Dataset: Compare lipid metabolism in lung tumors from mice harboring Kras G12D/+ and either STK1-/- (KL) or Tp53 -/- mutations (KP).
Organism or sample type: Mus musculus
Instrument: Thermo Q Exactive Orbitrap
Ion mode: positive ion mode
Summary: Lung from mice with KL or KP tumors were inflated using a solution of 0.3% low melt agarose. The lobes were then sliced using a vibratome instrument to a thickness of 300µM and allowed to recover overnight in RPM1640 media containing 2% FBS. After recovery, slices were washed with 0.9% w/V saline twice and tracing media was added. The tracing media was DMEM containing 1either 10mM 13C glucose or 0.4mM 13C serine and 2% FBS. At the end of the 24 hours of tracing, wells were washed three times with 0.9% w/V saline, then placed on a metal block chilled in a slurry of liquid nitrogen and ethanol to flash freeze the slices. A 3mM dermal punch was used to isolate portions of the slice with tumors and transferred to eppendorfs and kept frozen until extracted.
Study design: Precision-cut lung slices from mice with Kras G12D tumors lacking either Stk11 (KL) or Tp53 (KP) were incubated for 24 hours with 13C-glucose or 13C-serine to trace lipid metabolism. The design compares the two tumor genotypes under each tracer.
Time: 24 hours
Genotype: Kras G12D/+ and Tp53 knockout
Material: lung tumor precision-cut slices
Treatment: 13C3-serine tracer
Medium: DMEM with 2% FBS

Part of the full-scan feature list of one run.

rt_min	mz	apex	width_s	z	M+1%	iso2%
14.06	974.798	1.9e6	15	-	-	-
14.06	651.532	1.7e6	5	1	62	-
14.06	803.762	1.5e6	10	-	-	-
14.06	852.646	1.5e6	8	-	-	-
14.06	802.759	1.3e6	9	-	-	-
14.06	636.558	1.1e6	6	-	-	-
14.06	860.695	9.5e5	6	1	58	-
14.06	1627.396	8.0e5	5	-	-	-
14.06	856.679	7.6e5	4	-	-	-
14.06	829.849	7.1e5	6	-	-	-
14.07	802.669	4.0e6	9	1	48	22
14.07	660.629	1.8e6	6	1	50	-
14.08	773.653	6.7e6	7	1	53	18
14.08	642.618	1.3e6	6	-	-	-
14.08	784.622	1.3e6	12	-	-	-
14.08	614.576	8.9e5	5	-	-	-
14.08	832.619	7.2e5	5	1	63	-
14.08	658.650	7.2e5	7	-	-	-
14.09	591.535	1.0e6	6	1	45	-
14.09	894.694	7.3e6	9	1	59	-
14.09	681.618	6.5e6	6	1	43	13
14.09	829.715	1.4e6	8	-	-	-
14.09	626.572	1.3e6	7	-	-	-
14.09	595.559	8.2e5	3	-	-	-
14.09	1628.393	8.0e5	4	1	52	-
14.10	820.700	3.2e6	5	1	77	27
14.10	978.774	8.6e5	5	-	-	-
14.10	738.604	8.1e5	6	-	-	-
14.11	831.720	7.2e5	8	-	-	-
14.12	799.669	9.5e5	9	-	-	-
14.12	587.540	8.3e5	5	-	-	-
14.13	622.577	1.6e6	6	1	46	-
14.13	876.659	1.0e6	15	-	-	-
14.13	839.634	8.1e5	4	-	-	-
14.13	835.174	7.3e5	7	-	-	-
14.15	654.639	1.3e6	5	1	53	-
14.15	804.508	8.8e5	7	-	-	-
14.16	838.631	1.2e6	7	-	-	-
14.16	1656.409	3.0e6	6	1	100	70
14.16	853.654	2.8e6	8	1	58	-
14.16	826.667	1.7e6	10	1	56	-
14.17	1652.375	9.3e5	5	1	106	-
14.17	568.566	7.1e5	8	-	-	-
14.18	813.798	9.2e5	5	-	-	-
14.19	1659.418	8.7e5	5	-	-	-
14.19	880.678	8.5e5	9	-	-	-
14.20	863.697	4.6e6	9	1	52	19
14.20	1244.219	1.0e6	4	1	75	57
14.20	636.628	9.2e5	6	-	-	-
14.20	1005.792	8.9e5	8	-	-	-
14.20	719.644	7.6e5	13	-	-	-
14.21	586.592	1.4e6	6	-	-	-
14.21	878.759	9.5e5	25	-	-	-
14.21	587.595	9.0e5	5	-	-	-
14.21	632.561	7.5e5	5	-	-	-
14.22	644.595	4.1e6	5	1	54	13
14.22	872.637	7.2e5	28	-	-	-
14.22	1530.374	7.1e5	5	-	-	-
14.23	1004.789	1.3e6	6	-	-	-
14.23	718.641	2.6e6	17	-	-	-
14.24	647.561	1.4e6	6	-	-	-
14.24	834.637	1.1e6	7	-	-	-
14.24	876.684	1.0e6	8	-	-	-
14.24	940.738	9.1e5	4	-	-	-
14.24	953.808	8.3e5	12	-	-	-
14.25	636.656	2.1e6	6	-	-	-
14.25	1270.235	1.6e6	4	1	105	54
14.25	929.827	7.6e5	2	-	-	-
14.26	890.723	1.4e6	12	1	45	-
14.26	1292.217	1.4e6	4	1	70	45
14.26	943.749	9.6e5	23	-	-	-
14.27	906.260	2.3e6	5	1	75	57
14.27	677.654	1.7e6	7	1	47	-
14.27	893.733	1.5e6	10	-	-	-
14.27	856.679	1.1e6	8	1	58	-
14.27	600.608	7.8e5	8	-	-	-
14.29	818.663	7.7e6	10	1	54	16
14.29	570.545	6.3e6	7	1	43	10
14.29	622.578	5.0e6	6	1	42	12
14.29	686.585	3.6e6	6	1	37	-
14.29	606.554	1.6e6	8	-	-	-
14.29	1303.295	1.4e6	5	1	96	47
14.29	1325.277	1.2e6	4	1	81	37
14.29	673.620	7.9e5	7	-	-	-
14.29	1318.233	7.7e6	5	1	106	56
14.29	612.608	5.3e6	6	1	54	14
14.29	553.519	5.2e6	5	1	35	-
14.29	707.677	3.9e6	5	-	-	-
14.29	828.684	2.1e6	15	1	71	-
14.29	1580.383	9.9e5	7	1	52	-
14.29	810.638	8.7e5	7	-	-	-
14.29	587.540	8.6e5	9	-	-	-
14.30	908.806	2.1e6	16	-	-	-
14.30	1556.391	1.9e6	5	1	75	36
14.30	1553.381	1.1e6	6	1	73	57
14.30	1004.845	7.6e5	8	-	-	-
14.32	672.617	4.1e6	6	-	-	-
14.32	708.680	1.9e6	5	-	-	-
14.32	1578.374	1.6e6	13	1	119	-
14.32	1575.364	1.5e6	8	1	96	68
14.32	944.753	7.4e5	21	-	-	-
14.33	977.817	4.7e6	34	-	-	-
14.33	847.689	9.2e5	13	-	-	-
14.33	894.737	8.0e5	17	-	-	-
14.34	909.810	1.7e6	16	-	-	-
14.34	674.629	9.0e5	6	-	-	-
14.34	867.665	7.6e5	10	-	-	-
14.34	756.553	7.4e5	25	-	-	-
14.35	654.666	3.9e6	10	-	-	-
14.35	652.660	3.7e6	6	-	-	-
14.35	653.663	3.1e6	6	-	-	-
14.35	1003.843	8.7e5	20	-	-	-
14.35	768.698	7.6e5	13	-	-	-
14.36	955.807	1.1e6	17	-	-	-
14.36	946.726	3.6e6	19	1	54	19
14.36	597.545	2.6e6	5	1	40	-
14.36	932.757	2.5e6	16	1	26	-
14.36	781.743	9.4e5	9	-	-	-
14.37	769.702	4.6e6	14	1	52	25
14.37	619.527	4.5e6	5	1	47	-
14.37	836.695	4.4e6	5	1	76	83
14.37	852.684	3.9e6	8	-	-	-
14.37	672.577	3.6e6	12	-	-	-
14.37	943.715	2.9e6	18	-	-	-
14.37	766.692	2.1e6	16	-	-	-
14.37	978.820	1.8e6	29	-	-	-
14.37	954.751	1.6e6	14	1	88	-
14.37	967.818	1.4e6	13	1	53	38
14.37	965.811	9.0e5	17	-	-	-
14.37	604.529	8.8e5	10	1	52	-
14.37	775.722	8.7e5	12	1	69	-
14.39	813.685	7.0e6	28	1	43	-
14.39	858.739	5.9e6	6	1	65	18
14.39	696.686	1.3e6	6	-	-	-
14.39	777.729	1.0e6	16	1	72	105
14.40	931.754	7.5e6	15	-	-	-
14.40	928.744	6.9e6	17	1	36	-
14.40	671.574	6.0e6	15	-	-	-
14.40	628.551	2.6e6	7	-	-	-
14.40	903.763	2.4e6	12	-	-	-
14.40	853.688	2.1e6	7	-	-	-
14.40	672.592	2.0e6	6	-	-	-
14.40	673.596	1.5e6	5	-	-	-
14.40	1315.204	1.4e6	10	1	91	-
14.40	956.808	1.2e6	9	-	-	-
14.40	866.662	1.1e6	15	-	-	-
14.40	787.604	7.4e5	9	-	-	-
14.41	828.648	7.2e6	7	1	55	21
14.41	919.850	1.7e6	19	1	76	-
14.41	1030.805	8.8e5	14	1	74	-
14.41	752.559	7.7e5	35	-	-	-
14.42	577.517	6.9e6	6	1	38	-
14.43	867.731	3.5e6	9	-	-	-
14.43	753.428	2.7e6	6	1	32	-
14.43	1225.139	1.2e6	6	1	65	-
14.43	767.695	1.1e6	27	-	-	-
14.43	793.702	8.8e5	15	1	56	-
14.43	1132.043	7.6e5	4	1	71	-
14.43	593.491	7.4e5	4	-	-	-
14.43	840.729	2.6e6	5	-	-	-
14.44	631.567	4.4e6	6	1	40	11
14.44	861.743	1.3e6	7	-	-	-
14.45	876.647	7.0e6	6	1	51	-
14.45	826.713	6.4e6	7	1	55	27
14.45	889.787	2.2e6	19	1	26	-
14.45	868.735	2.1e6	8	-	-	-
14.45	601.518	1.8e6	9	1	39	-
14.45	878.700	1.7e6	8	1	63	-
14.45	845.723	1.6e6	12	1	34	60
14.45	849.738	8.5e5	11	1	72	-
14.46	596.561	6.4e6	6	1	43	9
14.46	808.703	2.4e6	6	1	50	23
14.46	960.793	1.3e6	14	-	-	-
14.46	613.556	7.1e5	4	-	-	-
14.47	902.761	3.3e6	16	-	-	-
14.47	848.694	2.2e6	5	1	54	-
14.47	822.673	1.1e6	8	-	-	-
14.47	855.761	8.3e5	14	-	-	-
14.48	878.654	1.4e6	6	-	-	-
14.48	862.746	8.6e5	9	-	-	-
14.49	770.681	2.0e6	20	1	72	30
14.50	653.550	2.1e6	13	1	62	-
14.50	854.700	1.0e6	12	-	-	-
14.51	958.786	4.3e6	14	1	69	-
14.51	869.734	2.9e6	14	-	-	-
14.51	1025.827	1.3e6	14	-	-	-
14.51	964.807	1.1e6	17	-	-	-
14.51	851.745	9.8e5	8	-	-	-
14.51	889.726	7.6e5	19	-	-	-
14.52	839.698	6.5e6	8	1	84	-
14.52	696.626	5.0e6	6	1	54	13
14.52	646.612	1.5e6	7	1	61	-
14.52	888.839	1.2e6	37	-	-	-
14.52	889.844	1.2e6	26	-	-	-
14.52	1023.821	1.2e6	38	-	-	-
14.52	882.822	1.1e6	19	-	-	-
14.52	606.619	1.1e6	12	1	55	69
14.52	854.759	9.9e5	21	-	-	-
14.53	961.796	5.2e6	15	1	59	19
14.53	958.821	1.3e6	5	-	-	-
